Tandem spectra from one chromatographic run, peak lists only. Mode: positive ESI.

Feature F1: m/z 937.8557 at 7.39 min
(179.001, 7) (180.979, 6) (194.995, 14) (197.011, 13) (198.987, 6) (210.991, 5) (213.006, 26) (214.987, 15) (217.000, 5) (229.001, 21) (231.017, 6) (232.992, 5) (247.011, 12) (937.863, 100)

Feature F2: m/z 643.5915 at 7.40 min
(121.013, 6) (137.008, 11) (153.002, 11) (153.998, 4) (155.020, 17) (156.018, 4) (171.014, 62) (172.016, 5) (173.010, 9) (310.256, 3) (391.307, 28) (392.310, 11) (393.312, 3) (643.589, 100)

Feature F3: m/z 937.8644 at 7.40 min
(180.981, 5) (194.994, 13) (196.975, 6) (197.012, 20) (198.992, 15) (210.990, 8) (213.008, 38) (214.986, 16) (229.000, 22) (231.018, 6) (232.997, 7) (247.009, 16) (449.293, 6) (937.864, 100)

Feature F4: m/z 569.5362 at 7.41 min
(77.007, 3) (81.073, 3) (117.076, 4) (149.132, 3) (157.120, 3) (201.130, 3) (214.163, 3) (221.157, 3) (255.108, 3) (331.310, 4) (416.094, 3) (462.940, 4) (567.557, 5) (569.534, 100)

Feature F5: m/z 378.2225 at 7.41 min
(81.073, 3) (100.076, 3) (156.140, 9) (165.071, 6) (167.069, 2) (179.095, 2) (182.096, 21) (183.095, 3) (196.118, 3) (223.144, 2) (329.290, 3) (337.746, 3) (359.198, 3) (378.223, 100)

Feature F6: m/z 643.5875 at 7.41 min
(121.012, 7) (137.008, 9) (153.002, 13) (155.020, 17) (156.016, 3) (171.014, 41) (172.013, 9) (173.011, 4) (189.025, 3) (391.306, 29) (392.307, 7) (393.309, 3) (407.310, 3) (643.587, 100)

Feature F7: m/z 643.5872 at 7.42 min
(121.013, 5) (137.008, 14) (139.026, 4) (153.005, 9) (155.019, 19) (156.996, 2) (171.014, 71) (172.013, 7) (173.017, 4) (189.025, 2) (365.138, 2) (391.306, 31) (392.310, 11) (643.588, 100)

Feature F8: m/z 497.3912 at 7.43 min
(87.045, 100) (200.915, 62) (240.166, 87) (241.027, 62) (245.047, 66) (245.078, 85) (262.248, 70) (325.382, 79) (365.287, 66) (441.215, 96) (477.305, 81) (483.165, 79) (495.280, 72) (495.317, 83)

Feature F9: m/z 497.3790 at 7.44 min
(112.132, 3) (128.009, 3) (162.064, 4) (171.015, 4) (210.992, 3) (221.093, 3) (226.911, 3) (296.368, 4) (439.288, 4) (441.249, 4) (468.340, 3) (476.425, 5) (495.301, 5) (497.381, 100)

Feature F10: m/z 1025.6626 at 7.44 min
(87.042, 8) (285.130, 4) (651.331, 5) (979.665, 6) (1021.690, 8) (1021.739, 12) (1021.857, 19) (1021.893, 18) (1022.610, 6) (1022.744, 9) (1022.858, 19) (1023.719, 8) (1023.863, 8) (1025.665, 100)

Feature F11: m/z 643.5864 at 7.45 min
(121.013, 6) (137.007, 9) (153.004, 9) (154.006, 2) (155.019, 8) (156.998, 2) (171.013, 46) (172.015, 5) (173.012, 4) (391.306, 21) (392.305, 7) (641.455, 2) (641.964, 2) (643.589, 100)

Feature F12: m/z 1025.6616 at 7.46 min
(87.042, 7) (553.394, 4) (644.415, 4) (765.484, 4) (957.468, 4) (979.645, 7) (981.663, 5) (1021.694, 14) (1021.771, 4) (1021.855, 19) (1022.730, 5) (1022.859, 11) (1023.864, 9) (1025.662, 100)

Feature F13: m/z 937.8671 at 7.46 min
(194.998, 9) (197.011, 21) (198.012, 5) (198.996, 10) (213.006, 25) (216.997, 7) (229.001, 31) (234.004, 5) (247.014, 14) (248.012, 6) (435.286, 8) (436.282, 7) (449.292, 6) (937.864, 100)

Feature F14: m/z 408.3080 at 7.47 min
(81.019, 37) (158.988, 100) (206.151, 27) (221.176, 69) (222.182, 25) (239.182, 18) (248.162, 30) (250.176, 69) (266.172, 67) (362.311, 32) (365.127, 19) (406.209, 18) (406.287, 21) (406.328, 42)

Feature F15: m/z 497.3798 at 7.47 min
(171.013, 4) (176.980, 3) (193.010, 3) (225.109, 4) (329.729, 4) (351.203, 4) (352.778, 4) (354.754, 4) (443.226, 5) (477.082, 3) (494.391, 4) (495.307, 6) (495.355, 9) (497.381, 100)

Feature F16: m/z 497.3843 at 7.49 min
(80.025, 3) (83.087, 3) (87.045, 4) (170.995, 6) (175.098, 3) (220.050, 3) (221.186, 3) (239.113, 5) (285.284, 3) (322.862, 3) (370.136, 3) (462.414, 5) (495.324, 6) (497.383, 100)

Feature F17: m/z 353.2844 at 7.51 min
(75.026, 12) (77.005, 12) (93.036, 7) (95.016, 14) (117.073, 13) (131.089, 11) (135.082, 5) (149.096, 6) (313.294, 26) (314.292, 6) (331.303, 94) (332.304, 14) (349.313, 19) (353.284, 100)

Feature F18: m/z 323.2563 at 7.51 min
(83.009, 23) (84.015, 9) (99.114, 7) (109.023, 21) (123.041, 21) (125.131, 9) (140.042, 6) (153.091, 8) (221.170, 13) (235.202, 10) (249.213, 13) (250.227, 7) (321.106, 7) (323.257, 100)

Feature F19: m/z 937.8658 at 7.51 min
(194.999, 12) (197.010, 22) (198.990, 11) (210.992, 8) (213.006, 31) (214.986, 14) (229.002, 37) (230.002, 8) (231.014, 6) (232.995, 12) (247.012, 15) (435.277, 6) (449.296, 6) (937.863, 100)

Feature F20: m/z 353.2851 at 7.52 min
(75.027, 3) (77.006, 4) (93.037, 4) (95.016, 7) (117.074, 8) (121.065, 3) (131.088, 10) (147.083, 6) (313.292, 16) (314.300, 5) (331.303, 59) (332.304, 11) (349.314, 9) (353.285, 100)

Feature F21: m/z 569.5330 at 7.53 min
(75.026, 1) (117.036, 2) (117.078, 1) (121.069, 1) (131.089, 2) (239.241, 1) (313.295, 1) (314.293, 1) (317.251, 4) (318.245, 1) (331.308, 1) (349.316, 1) (553.512, 1) (569.532, 100)

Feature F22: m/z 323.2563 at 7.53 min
(83.011, 35) (97.027, 6) (109.025, 14) (123.043, 22) (125.019, 13) (138.060, 6) (235.186, 7) (235.209, 11) (249.222, 9) (267.101, 5) (305.253, 5) (306.250, 7) (321.247, 15) (323.255, 100)

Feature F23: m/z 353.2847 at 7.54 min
(75.026, 6) (77.004, 4) (79.022, 2) (93.036, 2) (95.016, 7) (117.073, 4) (131.089, 6) (147.082, 4) (313.292, 11) (314.292, 5) (331.303, 46) (332.305, 11) (349.312, 10) (353.285, 100)

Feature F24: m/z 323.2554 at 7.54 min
(81.066, 8) (83.011, 54) (89.064, 9) (99.079, 9) (109.026, 27) (111.044, 8) (123.043, 18) (141.094, 7) (175.078, 10) (235.202, 14) (236.210, 14) (284.163, 8) (321.243, 27) (323.258, 100)

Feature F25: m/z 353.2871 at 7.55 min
(75.025, 5) (77.006, 6) (93.036, 4) (95.017, 19) (117.074, 13) (131.088, 10) (145.104, 5) (147.084, 7) (149.099, 4) (313.293, 31) (331.304, 100) (332.307, 20) (349.316, 18) (353.286, 78)

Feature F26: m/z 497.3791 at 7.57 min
(119.088, 2) (121.013, 3) (169.046, 3) (179.101, 2) (209.075, 2) (239.244, 2) (313.227, 3) (370.056, 3) (449.217, 2) (475.392, 3) (477.400, 3) (494.560, 2) (495.342, 3) (497.382, 100)

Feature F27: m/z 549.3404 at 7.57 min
(123.106, 7) (225.042, 6) (228.998, 9) (267.012, 6) (299.355, 9) (319.244, 7) (337.106, 12) (346.168, 6) (437.216, 8) (438.215, 7) (493.366, 6) (547.435, 13) (547.487, 9) (549.341, 100)

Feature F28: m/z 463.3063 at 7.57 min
(119.082, 5) (143.018, 6) (149.027, 5) (150.069, 7) (151.071, 5) (165.089, 5) (273.941, 5) (337.101, 5) (339.146, 5) (351.177, 5) (449.381, 7) (461.289, 7) (461.802, 6) (463.303, 100)

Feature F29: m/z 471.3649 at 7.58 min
(140.068, 10) (142.949, 5) (153.005, 6) (171.012, 12) (221.112, 6) (221.128, 5) (244.950, 6) (255.098, 7) (315.014, 6) (433.296, 6) (453.283, 5) (469.300, 11) (469.353, 12) (471.369, 100)

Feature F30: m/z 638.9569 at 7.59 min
(117.093, 14) (153.004, 28) (155.020, 36) (171.015, 100) (215.149, 10) (305.246, 22) (306.250, 28) (307.276, 12) (391.305, 36) (392.309, 12) (635.463, 18) (636.459, 10) (637.389, 13) (638.955, 12)

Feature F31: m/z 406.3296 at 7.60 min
(81.017, 6) (125.070, 4) (166.083, 3) (171.011, 7) (195.122, 5) (196.126, 4) (299.286, 3) (304.318, 4) (331.303, 4) (358.996, 4) (360.249, 5) (360.328, 18) (361.331, 6) (406.328, 100)

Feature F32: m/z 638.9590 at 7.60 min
(117.089, 22) (137.010, 17) (153.003, 14) (155.019, 23) (171.015, 100) (175.131, 14) (244.163, 10) (305.244, 42) (306.252, 10) (306.271, 12) (337.111, 19) (391.306, 56) (407.303, 13) (637.326, 9)

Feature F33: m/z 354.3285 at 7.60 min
(75.026, 7) (77.006, 13) (89.044, 6) (93.036, 7) (95.015, 12) (117.071, 13) (131.090, 14) (147.083, 7) (313.290, 22) (314.296, 7) (331.303, 100) (332.307, 23) (349.315, 15) (350.312, 6)

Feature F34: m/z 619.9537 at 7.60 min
(117.091, 100) (171.011, 8) (175.132, 78) (204.149, 17) (233.172, 16) (286.305, 10) (292.268, 24) (337.103, 16) (349.261, 9) (353.282, 9) (617.339, 10) (617.384, 13) (617.465, 21) (617.529, 11)

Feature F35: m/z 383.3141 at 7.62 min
(111.081, 3) (114.092, 5) (128.940, 4) (143.010, 9) (203.126, 3) (239.116, 3) (321.312, 4) (338.343, 54) (339.344, 11) (360.335, 4) (368.269, 4) (378.771, 3) (381.299, 29) (383.313, 100)

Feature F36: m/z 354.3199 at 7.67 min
(77.004, 7) (93.036, 7) (95.015, 6) (117.073, 13) (131.089, 15) (147.082, 6) (149.099, 4) (313.292, 24) (314.296, 8) (331.303, 100) (332.309, 29) (349.315, 20) (350.314, 4) (354.320, 57)

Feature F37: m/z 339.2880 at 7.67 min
(337.104, 100) (339.286, 31)

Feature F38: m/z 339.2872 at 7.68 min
(337.105, 100) (339.288, 50)

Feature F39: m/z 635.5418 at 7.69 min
(305.246, 100) (306.249, 17) (306.275, 20) (307.247, 4) (351.285, 3) (353.305, 3) (633.409, 6)

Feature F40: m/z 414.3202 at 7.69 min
(85.097, 10) (95.084, 10) (130.049, 24) (139.116, 11) (141.973, 10) (151.081, 9) (158.987, 15) (160.983, 9) (190.069, 37) (242.173, 26) (243.183, 9) (302.201, 24) (412.273, 20) (414.324, 100)

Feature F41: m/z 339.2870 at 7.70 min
(337.105, 100) (339.287, 42)

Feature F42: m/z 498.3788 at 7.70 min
(137.011, 6) (141.073, 7) (165.067, 6) (203.129, 6) (212.955, 6) (232.122, 5) (239.115, 10) (337.401, 6) (400.325, 8) (409.295, 7) (477.402, 8) (496.328, 6) (496.385, 11) (498.385, 100)

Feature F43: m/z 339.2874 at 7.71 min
(337.105, 100) (339.288, 40)

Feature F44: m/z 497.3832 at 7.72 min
(137.026, 2) (151.111, 4) (153.092, 3) (173.009, 3) (195.045, 2) (223.115, 2) (242.914, 2) (247.010, 2) (355.147, 2) (435.376, 2) (453.309, 2) (475.396, 4) (495.338, 3) (497.380, 100)

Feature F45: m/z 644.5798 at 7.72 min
(121.012, 8) (137.009, 17) (138.009, 4) (153.004, 22) (154.006, 4) (155.018, 25) (171.014, 100) (172.015, 19) (173.011, 8) (332.295, 19) (391.305, 47) (392.307, 15) (393.310, 9) (644.587, 50)

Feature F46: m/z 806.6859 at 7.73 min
(206.143, 4) (212.165, 5) (267.262, 4) (283.761, 4) (332.293, 100) (333.295, 21) (334.298, 8) (399.285, 4) (497.321, 6) (497.382, 80) (498.389, 32) (499.379, 14) (500.386, 5) (505.425, 4)

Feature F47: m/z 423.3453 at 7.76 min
(138.100, 2) (138.126, 7) (159.030, 2) (171.013, 2) (184.133, 10) (242.284, 7) (377.321, 2) (380.395, 6) (395.236, 2) (405.330, 2) (408.384, 14) (421.288, 3) (421.371, 2) (423.345, 100)

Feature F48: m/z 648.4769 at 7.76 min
(117.090, 17) (157.022, 8) (171.016, 14) (172.016, 9) (173.010, 9) (175.134, 26) (204.157, 10) (233.175, 19) (337.105, 100) (338.103, 10) (393.305, 9) (644.592, 13) (645.595, 34) (646.595, 20)

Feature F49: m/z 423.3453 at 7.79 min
(121.103, 10) (138.128, 10) (152.994, 11) (180.987, 11) (184.130, 13) (199.003, 11) (242.284, 11) (380.392, 12) (407.298, 15) (408.385, 22) (421.232, 27) (421.328, 12) (421.346, 12) (423.344, 100)

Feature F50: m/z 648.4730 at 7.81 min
(117.090, 40) (153.005, 15) (154.999, 13) (171.016, 40) (172.017, 14) (173.012, 13) (175.133, 29) (176.136, 11) (233.171, 16) (337.105, 100) (393.304, 11) (407.305, 9) (644.585, 20) (645.598, 39)

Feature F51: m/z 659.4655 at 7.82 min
(117.091, 100) (118.094, 23) (175.132, 53) (186.122, 40) (215.146, 35) (233.175, 29) (244.165, 26) (273.188, 22) (291.218, 20) (391.310, 25) (392.318, 17) (643.591, 63) (644.594, 36) (657.487, 20)

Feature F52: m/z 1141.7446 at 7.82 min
(144.939, 4) (319.154, 5) (367.137, 8) (426.232, 6) (434.973, 5) (553.247, 4) (913.518, 4) (1042.889, 6) (1095.731, 12) (1096.731, 8) (1097.758, 5) (1137.782, 11) (1138.805, 6) (1141.743, 100)

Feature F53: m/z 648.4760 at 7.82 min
(117.091, 18) (146.114, 6) (155.001, 9) (171.014, 19) (173.009, 11) (175.132, 27) (204.155, 12) (337.104, 100) (338.111, 11) (392.308, 9) (393.309, 11) (644.591, 11) (645.591, 39) (646.589, 18)

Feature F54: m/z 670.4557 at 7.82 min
(153.000, 6) (155.018, 6) (171.014, 28) (173.011, 6) (179.146, 5) (355.071, 6) (392.312, 17) (393.307, 7) (643.587, 8) (644.590, 21) (645.592, 14) (667.482, 6) (668.591, 11) (670.456, 100)

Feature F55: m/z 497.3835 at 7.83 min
(87.045, 2) (101.075, 2) (153.003, 3) (171.013, 4) (172.017, 2) (212.101, 2) (226.137, 2) (235.183, 2) (354.932, 3) (360.180, 2) (459.394, 2) (475.389, 2) (494.590, 2) (497.382, 100)

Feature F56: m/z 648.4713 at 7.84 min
(117.092, 29) (171.016, 17) (173.009, 9) (175.135, 27) (204.158, 9) (233.173, 11) (337.105, 100) (338.107, 13) (391.303, 7) (644.587, 10) (645.463, 6) (645.542, 6) (645.592, 39) (646.586, 12)

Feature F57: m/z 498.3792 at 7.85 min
(125.878, 5) (167.108, 4) (171.009, 6) (193.128, 5) (215.058, 4) (225.179, 4) (256.264, 11) (260.862, 5) (315.851, 7) (392.275, 4) (495.339, 7) (495.544, 4) (496.346, 6) (498.384, 100)

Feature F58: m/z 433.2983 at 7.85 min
(180.979, 16) (194.997, 23) (197.014, 13) (198.992, 36) (210.992, 10) (213.007, 48) (214.006, 16) (214.988, 37) (229.001, 38) (232.994, 15) (247.014, 35) (281.101, 13) (431.284, 10) (433.300, 100)

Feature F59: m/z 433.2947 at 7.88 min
(194.998, 30) (197.013, 93) (198.990, 35) (210.992, 23) (213.005, 71) (214.008, 25) (214.987, 24) (218.994, 21) (229.003, 100) (231.015, 32) (247.013, 60) (267.086, 31) (431.296, 18) (431.346, 28)

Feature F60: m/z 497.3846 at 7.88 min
(87.042, 1) (151.085, 1) (167.092, 2) (171.013, 4) (229.001, 1) (239.130, 1) (271.139, 2) (408.814, 1) (455.154, 2) (475.395, 2) (475.425, 1) (494.538, 2) (495.332, 3) (497.383, 100)

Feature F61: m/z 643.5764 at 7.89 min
(121.013, 10) (137.008, 19) (138.009, 4) (153.004, 37) (154.000, 4) (155.019, 25) (156.020, 5) (171.014, 100) (172.015, 9) (173.013, 11) (391.307, 49) (392.308, 17) (393.309, 7)

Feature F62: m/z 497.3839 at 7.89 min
(133.100, 2) (153.005, 5) (173.112, 2) (228.997, 4) (301.247, 3) (440.344, 2) (458.322, 2) (475.396, 3) (477.410, 2) (486.162, 2) (494.362, 3) (494.560, 5) (495.333, 5) (497.381, 100)

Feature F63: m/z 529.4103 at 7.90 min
(77.008, 24) (173.026, 24) (221.086, 31) (233.181, 24) (244.088, 26) (287.108, 83) (288.118, 38) (320.092, 24) (443.075, 25) (455.299, 100) (456.299, 45) (457.302, 23) (471.219, 28) (527.365, 76)

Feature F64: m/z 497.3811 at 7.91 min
(85.103, 2) (137.007, 6) (152.999, 2) (159.103, 2) (171.013, 4) (207.019, 2) (223.125, 2) (368.292, 2) (449.364, 3) (476.406, 2) (494.573, 3) (495.224, 2) (495.358, 4) (497.383, 100)

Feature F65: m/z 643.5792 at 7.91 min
(121.013, 8) (122.013, 3) (137.009, 22) (153.004, 20) (154.002, 4) (155.020, 24) (156.019, 3) (171.015, 90) (172.014, 10) (173.012, 7) (391.305, 48) (392.310, 15) (394.306, 4) (643.589, 100)

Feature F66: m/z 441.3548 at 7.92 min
(107.966, 2) (109.103, 2) (111.044, 3) (120.087, 2) (166.161, 2) (167.034, 2) (246.939, 2) (270.204, 7) (312.219, 2) (313.213, 2) (330.225, 9) (438.514, 2) (439.302, 2) (441.356, 100)

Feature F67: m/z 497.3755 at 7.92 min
(122.035, 2) (142.986, 2) (162.904, 2) (171.015, 6) (172.011, 3) (203.122, 2) (295.235, 2) (345.301, 2) (431.238, 2) (475.401, 7) (477.398, 2) (494.575, 2) (495.378, 2) (497.381, 100)

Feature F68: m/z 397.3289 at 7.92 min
(131.089, 3) (213.055, 2) (291.228, 3) (311.301, 3) (319.089, 2) (354.281, 12) (355.135, 2) (366.763, 2) (372.813, 3) (376.275, 3) (379.314, 5) (381.322, 4) (395.366, 3) (397.328, 100)

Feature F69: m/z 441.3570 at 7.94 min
(123.078, 6) (154.053, 5) (164.085, 4) (186.114, 7) (198.927, 5) (209.187, 6) (270.205, 6) (312.220, 7) (319.105, 5) (415.762, 5) (438.504, 6) (439.290, 8) (439.510, 8) (441.356, 100)

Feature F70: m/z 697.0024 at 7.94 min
(117.088, 45) (137.010, 30) (171.013, 42) (228.999, 40) (235.171, 35) (262.049, 30) (273.187, 26) (369.283, 28) (414.297, 30) (634.850, 30) (693.451, 27) (693.540, 28) (694.520, 60) (697.005, 100)

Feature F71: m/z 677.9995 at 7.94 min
(117.090, 70) (137.098, 10) (171.017, 14) (175.132, 30) (176.143, 10) (233.175, 13) (262.201, 13) (291.221, 13) (337.106, 71) (353.287, 100) (365.135, 98) (366.141, 22) (515.921, 17) (675.477, 16)

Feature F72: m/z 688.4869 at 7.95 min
(117.091, 27) (175.133, 20) (186.126, 11) (233.176, 11) (244.164, 7) (353.285, 92) (354.289, 100) (355.285, 82) (356.288, 19) (523.918, 6) (524.419, 14) (524.923, 7) (525.413, 18) (525.910, 7)

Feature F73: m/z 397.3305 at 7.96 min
(97.065, 1) (226.108, 1) (277.302, 1) (297.167, 1) (354.290, 11) (355.293, 3) (356.272, 1) (368.275, 2) (377.276, 2) (377.779, 2) (395.230, 3) (395.283, 3) (395.380, 2) (397.330, 100)

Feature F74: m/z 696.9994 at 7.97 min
(117.090, 82) (171.026, 33) (175.130, 100) (176.144, 55) (213.009, 70) (215.148, 49) (244.170, 69) (365.267, 44) (369.268, 45) (455.302, 52) (487.323, 34) (694.455, 39) (694.516, 74) (695.009, 34)

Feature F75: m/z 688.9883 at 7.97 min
(117.091, 43) (175.133, 19) (186.122, 12) (233.175, 15) (244.165, 8) (291.216, 10) (353.284, 64) (354.289, 100) (355.286, 70) (356.291, 17) (524.414, 25) (524.913, 26) (525.413, 12) (525.910, 8)

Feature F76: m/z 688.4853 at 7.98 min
(117.091, 22) (175.130, 27) (195.070, 5) (233.175, 20) (244.164, 5) (353.285, 100) (354.234, 5) (354.291, 90) (355.286, 76) (356.288, 16) (524.405, 8) (524.914, 12) (525.400, 10) (525.904, 5)

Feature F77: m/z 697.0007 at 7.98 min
(115.074, 25) (117.092, 100) (147.115, 28) (175.135, 55) (233.176, 28) (315.215, 24) (365.254, 29) (367.295, 24) (455.277, 32) (456.304, 30) (694.497, 41) (694.989, 29) (695.030, 25) (695.465, 53)

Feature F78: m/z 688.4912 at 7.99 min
(115.074, 6) (117.090, 35) (175.130, 21) (186.123, 12) (215.142, 8) (331.298, 6) (353.283, 100) (354.288, 89) (355.287, 78) (356.290, 18) (524.412, 15) (524.916, 11) (525.410, 11) (525.910, 9)

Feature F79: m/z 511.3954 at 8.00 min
(89.056, 2) (93.031, 3) (99.082, 2) (116.985, 2) (213.949, 2) (240.107, 2) (254.149, 3) (258.910, 3) (283.261, 3) (395.252, 2) (441.067, 2) (509.434, 3) (509.543, 2) (511.397, 100)

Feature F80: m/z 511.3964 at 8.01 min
(99.079, 4) (100.077, 4) (123.116, 3) (149.101, 4) (171.108, 4) (259.913, 3) (260.900, 4) (283.268, 3) (382.181, 4) (508.594, 4) (509.283, 4) (509.387, 8) (509.552, 5) (511.399, 100)

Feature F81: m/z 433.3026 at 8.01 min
(179.003, 6) (182.999, 5) (194.996, 5) (197.012, 17) (198.991, 9) (213.007, 28) (214.986, 21) (229.001, 31) (229.998, 11) (232.995, 5) (247.012, 22) (267.092, 7) (281.103, 8) (433.302, 100)

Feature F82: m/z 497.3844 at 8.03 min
(87.045, 4) (124.047, 2) (147.114, 2) (171.015, 9) (179.112, 2) (241.100, 2) (295.937, 3) (323.210, 2) (435.354, 2) (464.385, 3) (475.399, 3) (476.410, 3) (495.578, 2) (497.383, 100)

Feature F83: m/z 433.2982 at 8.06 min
(194.998, 13) (197.011, 19) (198.993, 13) (210.992, 7) (213.006, 18) (214.009, 9) (214.987, 8) (228.998, 18) (230.004, 9) (233.000, 12) (247.012, 12) (267.093, 10) (281.103, 13) (433.298, 100)

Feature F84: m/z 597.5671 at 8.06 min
(77.007, 8) (87.043, 13) (95.012, 6) (145.082, 7) (228.202, 6) (229.004, 10) (280.260, 7) (285.186, 6) (311.294, 8) (337.107, 10) (433.295, 14) (510.350, 6) (595.439, 9) (597.563, 100)

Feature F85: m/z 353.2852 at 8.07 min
(75.027, 4) (77.006, 8) (95.015, 8) (117.073, 8) (121.069, 3) (131.088, 7) (147.083, 6) (149.097, 5) (313.292, 18) (314.288, 4) (331.304, 88) (332.307, 18) (349.314, 15) (353.285, 100)

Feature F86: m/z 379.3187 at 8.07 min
(121.103, 3) (138.081, 3) (161.122, 3) (169.195, 4) (186.906, 3) (209.115, 4) (263.123, 3) (291.129, 3) (317.818, 4) (330.293, 3) (361.354, 3) (377.293, 6) (377.335, 4) (379.318, 100)

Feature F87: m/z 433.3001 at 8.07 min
(197.012, 33) (198.989, 14) (199.995, 17) (210.991, 12) (213.006, 50) (214.007, 12) (214.990, 28) (217.004, 18) (229.004, 23) (230.004, 15) (232.995, 18) (247.008, 13) (267.093, 17) (433.298, 100)

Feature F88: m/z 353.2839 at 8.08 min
(75.026, 3) (79.020, 4) (93.038, 3) (95.015, 8) (113.025, 4) (117.072, 8) (131.088, 7) (147.083, 6) (313.292, 23) (314.293, 3) (331.303, 77) (332.303, 14) (349.314, 15) (353.285, 100)

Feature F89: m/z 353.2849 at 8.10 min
(75.024, 2) (77.005, 1) (95.016, 3) (107.053, 1) (117.073, 3) (125.062, 1) (131.088, 4) (147.085, 3) (295.287, 2) (313.290, 7) (331.304, 24) (332.308, 3) (349.315, 5) (353.285, 100)

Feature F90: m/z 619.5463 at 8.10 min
(87.044, 5) (117.090, 5) (137.106, 3) (179.144, 2) (203.127, 2) (233.167, 2) (261.253, 2) (333.152, 2) (353.278, 2) (599.556, 2) (617.399, 8) (617.442, 4) (617.971, 2) (619.547, 100)

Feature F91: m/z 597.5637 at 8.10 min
(87.045, 2) (95.086, 2) (109.029, 1) (147.082, 2) (151.943, 2) (164.929, 2) (267.269, 2) (345.287, 3) (346.286, 3) (433.272, 1) (507.439, 1) (587.408, 2) (595.171, 2) (597.565, 100)

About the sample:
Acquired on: maXis
This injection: run type: blank
Dataset: Danone fermentation study
